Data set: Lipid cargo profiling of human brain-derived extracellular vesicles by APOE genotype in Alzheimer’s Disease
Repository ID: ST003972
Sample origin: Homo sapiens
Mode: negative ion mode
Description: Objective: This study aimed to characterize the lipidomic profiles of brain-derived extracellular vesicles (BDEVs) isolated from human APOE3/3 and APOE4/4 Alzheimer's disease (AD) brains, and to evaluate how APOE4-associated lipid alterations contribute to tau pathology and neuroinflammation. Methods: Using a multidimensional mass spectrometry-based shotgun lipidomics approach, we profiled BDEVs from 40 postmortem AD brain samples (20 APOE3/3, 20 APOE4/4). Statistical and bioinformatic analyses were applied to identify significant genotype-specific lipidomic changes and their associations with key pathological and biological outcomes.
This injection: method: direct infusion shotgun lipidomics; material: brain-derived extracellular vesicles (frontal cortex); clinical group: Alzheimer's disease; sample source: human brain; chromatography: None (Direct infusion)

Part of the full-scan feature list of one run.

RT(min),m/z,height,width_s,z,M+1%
2.28,802.563,2.8e5,4,-,-
2.28,559.954,2.7e5,24,-,-
2.28,840.580,2.6e5,3,-,-
2.28,832.553,2.5e5,3,1,52
2.28,972.838,2.5e5,4,1,20
2.28,846.552,2.4e5,8,1,56
2.28,700.530,2.4e5,8,-,-
2.28,836.583,2.3e5,4,1,50
2.28,786.569,2.3e5,3,1,40
2.28,609.952,2.3e5,4,-,-
2.28,774.532,2.3e5,3,1,39
2.28,586.317,2.3e5,4,1,31
2.28,866.595,2.2e5,4,1,54
2.28,861.553,2.2e5,12,1,50
2.28,629.493,2.2e5,13,-,-
2.28,775.552,2.1e5,4,1,59
2.28,725.496,2.1e5,4,2,85
2.28,816.534,1.9e5,11,-,-
2.28,673.483,1.9e5,10,-,-
2.28,886.611,1.7e5,4,1,52
2.28,909.553,1.7e5,10,-,-
2.28,876.627,1.7e5,10,1,52
2.28,699.499,1.7e5,4,-,-
2.28,822.532,1.6e5,4,1,48
2.28,657.525,1.6e5,13,1,40
2.28,778.579,1.6e5,8,1,45
2.28,852.579,1.5e5,4,1,56
2.28,744.558,1.5e5,8,-,-
2.28,824.577,1.5e5,12,1,59
2.28,724.489,1.4e5,3,-,-
2.28,564.332,1.4e5,10,1,55
2.28,771.520,1.3e5,4,-,-
2.28,578.277,1.3e5,8,-,-
2.28,716.526,1.3e5,8,1,44
2.28,712.489,1.3e5,4,2,68
2.28,802.526,1.2e5,4,1,45
2.28,727.511,1.2e5,3,2,60
2.28,806.550,1.2e5,3,-,-
2.28,812.584,1.2e5,4,1,60
2.28,596.359,1.2e5,3,-,-
